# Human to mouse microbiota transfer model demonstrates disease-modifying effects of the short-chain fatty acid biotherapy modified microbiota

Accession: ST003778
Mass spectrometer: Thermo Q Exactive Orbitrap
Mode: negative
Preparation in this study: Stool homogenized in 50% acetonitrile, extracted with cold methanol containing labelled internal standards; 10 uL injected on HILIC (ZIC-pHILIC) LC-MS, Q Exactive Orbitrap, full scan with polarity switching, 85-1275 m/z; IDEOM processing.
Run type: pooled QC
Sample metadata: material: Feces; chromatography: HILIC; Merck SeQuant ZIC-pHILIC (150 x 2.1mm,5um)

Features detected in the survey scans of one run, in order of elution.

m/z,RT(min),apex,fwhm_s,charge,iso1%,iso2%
320.897,26.80,5.4e4,37,-,-,-
289.898,26.82,5.5e4,40,-,-,-
347.859,26.87,1.0e5,58,-,-,-
450.814,26.87,6.5e4,43,-,-,-
389.844,26.87,4.8e4,124,-,-,-
447.805,26.87,4.7e4,39,-,-,-
340.871,26.87,4.6e4,37,-,-,-
285.878,26.88,1.2e5,96,-,-,-
362.854,26.88,9.8e4,211,-,-,-
264.899,26.88,9.1e4,111,-,-,-
308.882,26.88,6.2e4,29,-,-,-
94.964,26.90,1.2e5,433,-,-,-
305.873,26.90,8.4e4,99,-,-,-
428.825,26.90,8.0e4,69,-,-,-
230.911,26.90,5.3e4,135,-,-,-
442.826,26.90,4.8e4,28,-,-,-
377.835,26.90,4.6e4,11,-,-,-
247.912,26.91,1.1e5,45,-,-,-
327.862,26.91,1.1e5,209,-,-,-
350.868,26.91,7.2e4,38,-,-,-
339.871,26.91,5.9e4,50,-,-,-
235.904,26.95,1.4e5,79,-,-,-
400.840,26.95,5.2e4,31,-,-,-
412.848,26.95,4.8e4,44,-,-,-
297.885,26.96,1.0e5,84,-,-,-
288.886,26.98,1.1e5,51,-,-,-
255.900,26.98,9.8e4,78,-,-,-
394.849,26.98,8.6e4,29,-,-,-
338.859,26.98,7.3e4,26,-,-,-
434.841,26.99,4.5e4,24,-,-,-
196.936,27.01,8.3e4,159,-,-,-
312.901,27.01,4.8e4,32,-,-,-
100.004,27.03,1.5e5,91,-,-,-
96.977,27.04,2.4e5,4,-,-,-
169.928,27.06,2.3e5,7,-,-,-
140.919,27.06,2.0e5,20,-,-,-
142.917,27.06,1.8e5,20,-,-,-
130.014,27.06,7.1e4,17,-,-,-
101.981,27.06,5.9e4,19,-,-,-
103.003,27.06,4.7e4,39,-,-,-
112.004,27.07,1.6e5,16,-,-,-
174.909,27.07,7.5e4,9,-,-,-
144.030,27.07,6.6e4,18,-,-,-
108.937,27.09,8.5e4,9,-,-,-
180.926,27.09,5.1e4,17,-,-,-
188.897,27.11,2.3e5,7,-,-,-
170.833,27.11,1.2e5,8,-,-,-
172.830,27.11,9.2e4,8,-,-,-
180.041,27.11,7.7e4,15,-,-,-
119.035,27.11,5.8e4,23,-,-,-
110.934,27.11,4.9e4,6,-,-,-
168.948,27.12,2.2e5,10,-,-,-
100.004,27.12,1.9e5,8,-,-,-
286.078,27.12,1.6e5,12,-,-,-
190.894,27.12,1.6e5,7,-,-,-
87.009,27.12,1.4e5,33,-,-,-
115.015,27.12,1.2e5,10,-,-,-
356.171,27.12,1.2e5,8,-,-,-
153.030,27.12,1.1e5,16,-,-,-
118.951,27.12,1.1e5,12,-,-,-
168.836,27.12,8.9e4,8,-,-,-
134.894,27.12,8.5e4,8,-,-,-
160.842,27.12,8.1e4,5,-,-,-
249.149,27.12,7.9e4,17,-,-,-
154.051,27.12,6.7e4,19,-,-,-
257.819,27.12,6.6e4,4,-,-,-
156.908,27.12,5.8e4,12,-,-,-
130.051,27.12,5.8e4,22,-,-,-
329.152,27.12,5.7e4,7,-,-,-
85.004,27.12,5.4e4,8,-,-,-
90.019,27.12,5.1e4,9,-,-,-
136.015,27.12,4.4e4,16,-,-,-
121.029,27.14,3.7e5,23,-,-,-
108.020,27.14,3.5e5,13,-,-,-
277.180,27.14,2.6e5,8,-,-,-
150.938,27.14,2.4e5,9,-,-,-
114.019,27.14,2.3e5,20,-,-,-
96.009,27.14,2.1e5,15,-,-,-
209.934,27.14,1.9e5,6,-,-,-
123.020,27.14,1.8e5,12,-,-,-
288.908,27.14,1.8e5,6,-,-,-
294.134,27.14,1.6e5,8,-,-,-
141.030,27.14,1.6e5,13,-,-,-
152.971,27.14,1.6e5,9,-,-,-
129.030,27.14,1.4e5,12,-,-,-
237.949,27.14,1.4e5,8,-,-,-
124.040,27.14,1.3e5,63,-,-,-
277.144,27.14,1.2e5,7,-,-,-
259.916,27.14,1.2e5,5,-,-,-
102.019,27.14,1.2e5,15,-,-,-
119.947,27.14,1.1e5,9,-,-,-
414.872,27.14,1.1e5,7,-,-,-
170.057,27.14,9.9e4,8,-,-,-
287.911,27.14,9.2e4,4,-,-,-
391.907,27.14,9.1e4,7,-,-,-
139.015,27.14,8.6e4,12,-,-,-
165.041,27.14,8.5e4,11,-,-,-
127.015,27.14,8.3e4,40,-,-,-
126.019,27.14,8.3e4,17,-,-,-
194.906,27.14,8.2e4,11,-,-,-
